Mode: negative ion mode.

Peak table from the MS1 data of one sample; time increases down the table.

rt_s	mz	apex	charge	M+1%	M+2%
804	174.862	1.4e1	-	-	-
804	114.936	1.2e1	-	-	-
804	265.149	5.1e0	-	-	-
805	117.928	2.1e1	-	-	-
805	167.882	7.1e0	-	-	-
806	102.932	8.5e0	-	-	-
806	202.896	7.1e0	-	-	-
809	159.890	2.1e1	-	-	-
809	144.923	1.3e1	-	-	-
809	201.892	1.3e1	-	-	-
809	199.855	8.1e0	-	-	-
809	154.949	5.1e0	-	-	-
810	102.937	1.1e1	-	-	-
810	293.172	7.1e0	-	-	-
811	199.850	8.1e0	-	-	-
813	260.819	9.9e0	-	-	-
814	156.894	1.7e1	-	-	-
815	262.812	9.1e0	-	-	-
815	140.900	8.1e0	-	-	-
815	242.853	4.1e0	-	-	-
816	127.931	5.1e0	-	-	-
818	485.283	2.2e1	-	-	-
818	114.934	9.1e0	-	-	-
820	202.887	8.1e0	-	-	-
820	637.153	6.1e0	-	-	-
820	167.878	5.1e0	-	-	-
821	164.892	1.9e1	-	-	-
821	136.894	1.1e1	-	-	-
821	381.231	8.1e0	-	-	-
821	344.867	7.1e0	-	-	-
821	270.860	6.1e0	-	-	-
822	134.896	1.5e1	-	-	-
822	102.938	9.4e0	-	-	-
822	826.560	8.1e0	-	-	-
822	167.873	7.1e0	-	-	-
823	246.860	6.1e0	-	-	-
823	146.928	5.7e0	-	-	-
824	132.871	5.1e0	-	-	-
826	653.278	7.5e0	-	-	-
827	125.898	6.1e0	-	-	-
